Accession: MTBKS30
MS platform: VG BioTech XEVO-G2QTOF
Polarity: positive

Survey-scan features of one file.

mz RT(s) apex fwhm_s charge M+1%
569.233 319 6.4e2 1 1 33
777.344 319 6.1e2 0 - -
381.138 319 1.0e3 3 - -
469.259 319 9.1e2 3 - -
284.176 319 5.4e2 1 - -
531.203 319 7.2e2 1 - -
487.266 319 5.1e2 1 - -
265.158 319 9.6e2 2 - -
937.509 319 7.9e2 1 - -
452.251 319 5.7e2 1 - -
433.238 319 7.1e2 3 - -
1069.500 319 6.0e2 1 - -
549.213 320 9.4e2 4 - -
719.330 320 9.1e2 1 - -
609.283 320 1.4e3 0 1 21
937.502 320 1.1e3 1 - -
568.229 320 1.2e3 1 - -
485.251 320 1.3e3 2 - -
265.161 320 7.5e2 1 - -
1069.474 320 7.1e2 1 - -
566.217 320 5.7e2 1 - -
415.225 320 5.0e2 2 - -
547.200 320 1.4e3 2 - -
1185.467 320 5.4e2 1 - -
435.264 320 4.9e2 1 - -
453.260 320 7.7e2 1 - -
1069.489 320 7.1e2 1 1 79
1201.461 320 7.2e2 3 1 98
467.239 320 5.8e2 2 - -
299.166 320 4.6e2 2 - -
397.131 321 9.4e2 2 - -
421.265 321 5.4e2 1 1 33
1201.430 321 5.6e2 1 - -
569.245 321 4.8e2 2 - -
548.205 321 4.8e2 2 - -
439.286 321 1.1e3 1 - -
443.276 321 5.6e2 2 - -
720.330 321 7.6e2 1 1 50
585.242 321 7.5e2 1 - -
151.075 321 6.7e2 3 - -
439.271 321 6.4e2 2 - -
490.292 321 4.7e2 1 - -
435.251 321 1.0e3 3 - -
457.287 322 5.4e2 1 - -
285.185 322 6.8e2 3 - -
397.139 322 4.6e2 1 - -
453.265 322 1.1e3 1 - -
285.182 322 6.5e2 1 - -
565.221 322 6.1e2 1 - -
547.200 322 8.2e2 1 - -
439.279 322 8.0e2 1 - -
267.173 322 5.5e2 2 - -
552.242 322 1.2e3 3 - -
439.286 322 8.3e2 1 - -
567.239 322 6.9e2 1 - -
472.285 322 5.4e2 1 - -
608.287 322 1.3e3 1 - -
472.275 322 6.4e2 2 - -
483.303 322 4.7e2 2 - -
351.158 322 4.6e2 1 - -
489.285 323 1.2e3 1 1 25
569.242 323 7.2e2 2 - -
741.350 323 5.1e2 1 - -
453.273 323 5.0e2 1 - -
585.226 323 7.1e2 1 - -
576.297 323 8.8e2 2 - -
472.278 323 4.9e2 1 - -
549.217 323 4.7e2 1 - -
608.276 323 8.8e2 1 - -
439.282 323 5.1e2 1 - -
569.256 324 4.6e2 1 - -
769.405 324 7.1e2 1 - -
608.297 324 4.7e2 2 - -
501.307 324 8.4e2 1 1 43
483.309 324 6.7e2 1 - -
576.287 324 6.1e2 1 - -
794.353 324 7.8e2 3 - -
591.286 324 5.4e2 1 - -
111.020 324 8.3e2 4 - -
806.337 324 6.3e2 1 1 57
406.278 324 5.6e2 1 - -
812.442 325 1.3e3 3 - -
805.328 325 1.2e3 3 - -
740.315 325 7.1e2 1 - -
425.288 325 6.2e2 1 - -
619.273 325 5.6e2 1 - -
177.053 325 4.7e2 3 - -
558.288 325 1.4e3 2 1 35
770.390 325 6.6e2 1 - -
805.339 325 1.4e3 2 - -
406.283 325 8.3e2 3 - -
795.345 325 7.8e2 1 1 50
253.194 325 7.1e2 1 - -
671.335 325 6.8e2 1 - -
534.230 325 5.1e2 1 - -
1335.635 325 1.2e3 1 - -
187.097 325 9.4e2 4 - -
805.354 325 9.3e2 2 - -
127.039 325 6.9e2 3 - -
576.303 325 6.7e2 3 - -
269.190 325 5.4e2 2 - -
1336.620 325 1.3e3 1 - -
502.323 325 9.9e2 3 - -
290.087 325 5.1e2 2 - -
422.196 325 7.1e2 2 - -
592.290 325 9.9e2 1 1 44
690.356 326 9.1e2 2 - -
251.181 326 5.3e2 1 - -
253.192 326 7.8e2 1 - -
485.247 326 7.7e2 1 - -
592.281 326 6.0e2 1 - -
559.285 326 5.5e2 1 - -
273.222 326 9.9e2 3 - -
671.349 326 5.4e2 1 - -
422.206 326 5.6e2 1 - -
826.421 326 5.1e2 1 1 77
483.309 326 1.0e3 1 - -
610.304 326 1.0e3 2 1 34
459.310 326 9.6e2 3 - -
851.452 326 8.2e2 2 1 39
231.050 326 6.1e2 3 - -
389.245 326 5.5e2 1 - -
1317.589 326 5.3e2 1 - -
592.301 326 7.7e2 1 - -
171.102 326 7.4e2 2 - -
409.265 326 5.0e2 2 - -
1337.623 326 1.2e3 2 1 37
565.219 326 4.7e2 1 - -
535.219 326 7.2e2 1 - -
1137.478 326 7.0e2 3 - -
785.417 326 6.1e2 1 1 31
494.296 327 6.8e2 2 - -
167.070 327 4.6e2 2 - -
267.176 327 1.4e3 2 - -
1368.620 327 1.3e3 0 - -
436.254 327 8.1e2 2 - -
265.193 327 7.3e2 2 - -
283.174 327 6.5e2 1 - -
569.245 327 1.2e3 1 - -
443.312 327 1.1e3 2 - -
483.312 327 7.7e2 1 - -
283.164 327 5.9e2 1 - -
566.220 327 5.9e2 0 - -
471.273 327 1.1e3 3 - -
487.264 327 6.9e2 1 - -
366.145 327 5.6e2 2 - -
454.266 327 9.1e2 2 1 33
293.188 327 7.8e2 1 - -
529.180 327 8.7e2 1 - -
1137.461 327 7.2e2 1 - -
425.268 327 6.4e2 2 - -
1288.664 327 5.7e2 1 - -
553.245 327 5.6e2 1 - -
709.354 327 5.1e2 1 - -
391.157 327 1.1e3 2 - -
1269.627 327 7.0e2 1 1 56
1035.471 327 4.9e2 1 1 46
311.200 327 1.4e3 3 - -
239.180 327 1.1e3 2 - -
895.340 327 6.4e2 2 - -
410.170 327 6.4e2 1 - -
469.253 327 1.1e3 3 - -
1287.651 327 8.4e2 1 - -
1035.483 327 7.0e2 1 - -
137.132 327 5.6e2 2 - -
1170.469 327 4.9e2 3 - -
299.167 328 1.1e3 1 - -
567.219 328 1.0e3 3 - -
1369.607 328 1.0e3 2 1 55
1089.500 328 8.4e2 2 1 106
487.267 328 7.8e2 1 - -
1287.633 328 5.2e2 2 - -
1152.472 328 4.6e2 0 - -
1054.476 328 4.6e2 2 - -
1071.490 328 1.4e3 2 1 69
895.326 328 9.3e2 2 - -
569.235 328 8.8e2 2 - -
1204.432 328 8.0e2 1 - -
265.157 328 5.0e2 1 - -
1071.501 328 1.3e3 1 - -
466.266 328 1.1e3 2 - -
1169.455 328 1.1e3 1 1 38
1349.612 328 7.2e2 1 1 86
1104.505 328 1.1e3 1 1 109
1288.645 328 6.0e2 1 - -
1349.567 328 5.9e2 2 - -
1053.484 328 9.2e2 2 - -
1151.451 328 9.0e2 1 1 64
1186.470 328 7.3e2 1 1 75
1050.449 328 5.9e2 2 - -
1107.516 328 5.8e2 2 1 33
639.183 328 5.6e2 3 1 47
171.094 328 5.0e2 1 - -
575.298 328 4.6e2 1 - -
913.327 328 6.5e2 1 - -
501.310 328 4.6e2 1 - -
451.246 328 1.1e3 3 1 27
530.185 328 5.1e2 1 - -
1287.681 328 4.8e2 1 - -
413.210 329 9.3e2 1 - -
1072.487 329 5.7e2 1 - -
628.281 329 4.7e2 1 - -
432.222 329 6.5e2 2 - -
1068.457 329 6.2e2 1 - -
1089.520 329 5.9e2 1 1 97
425.312 329 4.7e2 2 - -
767.390 329 1.2e3 1 - -
1049.453 329 1.1e3 2 - -
586.226 329 1.1e3 1 - -
534.237 329 5.0e2 2 - -
1192.958 329 7.9e2 0 - -
425.301 329 7.1e2 1 - -
1205.487 329 6.6e2 1 - -
1453.066 329 5.4e2 1 - -
1068.440 329 4.7e2 1 - -
443.314 329 1.0e3 2 - -
1152.468 329 1.0e3 5 1 67
1068.488 329 5.9e2 1 - -
505.269 329 1.3e3 1 - -
1186.454 329 1.0e3 2 - -
453.255 329 7.2e2 0 - -
895.310 329 6.7e2 2 - -
1042.538 329 5.6e2 2 - -
913.345 329 4.7e2 2 - -
1129.404 329 7.2e2 2 - -
406.203 329 7.1e2 2 1 39
1193.444 329 6.0e2 1 - -
567.205 329 8.6e2 2 - -
767.374 329 7.6e2 2 - -
398.134 329 6.9e2 2 - -
1162.465 329 6.6e2 3 - -
737.306 329 5.1e2 2 - -
935.400 329 5.0e2 1 - -
586.221 330 1.3e3 4 - -
95.086 330 6.4e2 5 - -
439.276 330 5.4e2 1 - -
1148.417 330 4.7e2 2 - -
1492.549 330 4.7e2 1 2 124
1193.463 330 8.5e2 1 - -
1193.547 330 6.9e2 1 - -
1168.442 330 5.2e2 2 - -
1005.515 330 8.1e2 1 - -
1049.469 330 7.9e2 1 1 64
423.293 330 7.5e2 1 - -
425.305 330 7.3e2 1 1 37
125.060 330 6.2e2 4 - -
442.301 330 5.5e2 1 - -
124.084 330 7.7e2 7 - -
1493.540 330 6.5e2 1 - -
593.285 330 4.6e2 1 1 58
1023.522 330 9.8e2 2 - -
1130.402 330 4.6e2 2 - -
1161.476 330 9.1e2 4 1 107
1041.528 330 8.9e2 3 - -
1087.462 330 8.0e2 1 - -
1192.930 330 7.5e2 1 - -
407.293 330 5.8e2 1 - -
935.421 330 5.6e2 1 - -
1183.938 330 5.5e2 2 - -
1193.562 330 5.2e2 2 - -
1005.521 330 8.0e2 3 1 60
1067.491 330 6.4e2 2 - -
1186.473 330 5.5e2 1 1 89
1202.928 330 4.6e2 1 - -
1193.949 330 1.2e3 2 - -
1453.581 330 8.0e2 2 - -
1462.594 330 7.3e2 3 1 40
1493.571 330 6.1e2 2 1 76
432.231 330 5.7e2 1 - -
1461.576 330 4.6e2 2 - -
1463.077 330 4.8e2 2 - -
505.266 331 9.8e2 1 - -
1068.474 331 9.7e2 1 1 48
398.130 331 5.9e2 2 - -
765.371 331 4.9e2 2 - -
1152.972 331 1.4e3 5 1 48
107.086 331 9.8e2 7 - -
549.200 331 7.9e2 1 - -
1202.979 331 6.9e2 1 - -
1041.567 331 6.0e2 1 1 66
1143.488 331 4.6e2 1 - -
1153.451 331 5.5e2 1 - -
406.207 331 4.6e2 1 - -
1162.983 331 7.0e2 2 - -
1463.101 331 6.1e2 2 - -
1143.973 331 4.8e2 1 2 96
1205.500 331 4.7e2 1 1 32
281.154 331 6.9e2 2 - -
1106.494 331 6.3e2 4 - -
1024.532 331 5.2e2 3 - -
413.211 331 4.9e2 2 - -
1194.448 331 4.8e2 2 - -
450.245 331 1.1e3 1 - -
705.344 331 7.9e2 2 - -
549.211 331 6.4e2 1 - -
398.142 331 5.8e2 2 - -
1453.108 331 5.7e2 1 - -
1147.437 331 5.6e2 0 - -
1452.580 331 5.4e2 1 - -
1454.088 331 5.2e2 2 - -
1124.505 331 9.0e2 2 1 28
737.322 331 6.2e2 1 - -
151.076 331 1.0e3 6 - -
171.093 331 8.9e2 3 - -
1167.473 331 6.0e2 2 - -
560.300 331 4.7e2 2 - -
1161.975 331 1.1e3 5 2 70
1192.438 331 1.0e3 2 2 136
1153.474 331 9.0e2 2 - -
1049.445 331 7.2e2 2 - -
1462.083 331 7.1e2 4 - -
1153.976 331 5.5e2 2 - -
1186.445 331 5.0e2 1 - -
439.284 332 1.2e3 3 - -
1105.521 332 8.2e2 3 - -
1461.589 332 5.8e2 1 2 116
935.414 332 5.7e2 2 1 44
1168.450 332 5.7e2 1 - -
505.273 332 1.3e3 3 - -
1192.451 332 1.1e3 4 - -
1493.068 332 7.3e2 4 2 95
639.192 332 7.0e2 4 - -
1192.934 332 7.4e2 1 - -
1152.488 332 5.0e2 1 - -
1023.536 332 8.8e2 1 1 42
1453.587 332 6.1e2 1 - -
1453.065 332 5.1e2 2 1 54
281.155 332 6.8e2 1 - -
1006.515 332 5.4e2 2 - -
259.210 332 4.9e2 1 - -
1193.971 333 6.0e2 1 - -
1088.484 333 4.6e2 1 - -
566.200 333 1.2e3 1 - -
1453.087 333 6.4e2 1 - -
1202.982 333 4.6e2 2 - -
1192.948 333 1.2e3 1 - -
586.230 333 9.8e2 4 - -
529.191 333 9.7e2 4 - -
1068.491 333 4.7e2 1 - -
1152.451 333 7.0e2 2 - -
549.198 333 5.0e2 1 - -
259.201 333 5.6e2 2 - -
1086.514 333 7.4e2 1 - -
1193.943 333 7.0e2 2 - -
1192.476 333 5.2e2 1 - -
259.205 333 6.6e2 2 - -
125.061 333 5.4e2 2 - -
1462.577 333 4.9e2 1 - -
1087.481 333 1.2e3 2 - -
1123.486 333 1.4e3 1 1 46
567.214 333 7.3e2 1 - -
1185.455 334 1.2e3 2 1 31
618.259 334 8.0e2 4 - -
639.186 334 7.5e2 3 - -
556.270 334 5.4e2 1 - -
1167.440 334 9.2e2 2 - -
451.242 334 5.7e2 3 - -
739.341 334 6.0e2 1 - -
1192.970 334 5.8e2 1 - -
1202.945 334 5.6e2 1 - -
574.276 334 4.8e2 1 - -
431.223 334 1.4e3 1 - -
1087.470 334 6.6e2 1 - -
259.209 334 6.5e2 2 - -
487.270 334 8.1e2 4 - -
469.256 335 1.2e3 2 - -
1087.494 335 7.2e2 2 1 40
586.232 335 7.9e2 2 - -
487.262 335 9.6e2 3 - -
259.205 335 6.3e2 1 - -
1166.453 335 6.0e2 1 - -
283.170 335 6.4e2 1 - -
567.217 335 6.7e2 2 - -
551.229 335 5.3e2 1 - -
451.249 335 9.9e2 3 - -
469.264 335 7.9e2 1 - -
594.235 335 6.0e2 1 - -
567.226 335 5.7e2 1 - -
1166.419 335 5.6e2 0 - -
633.393 335 4.7e2 2 - -
633.404 336 5.9e2 1 - -
1123.521 336 5.4e2 1 - -
524.269 336 9.3e2 2 - -
1087.507 336 4.9e2 1 - -
526.280 336 6.3e2 1 - -
661.395 336 7.2e2 2 - -
469.248 337 4.6e2 1 - -
737.334 337 6.9e2 2 - -
525.282 337 5.1e2 1 - -
451.249 337 5.6e2 0 - -
467.240 338 9.0e2 1 - -
571.193 338 5.3e2 1 - -
187.059 338 5.4e2 1 - -
391.126 338 6.9e2 1 - -
1071.499 338 9.0e2 0 - -
661.392 338 5.4e2 2 - -
643.386 338 4.8e2 1 - -
597.242 338 7.1e2 1 - -
504.271 338 4.8e2 1 1 38
737.342 338 4.6e2 1 - -
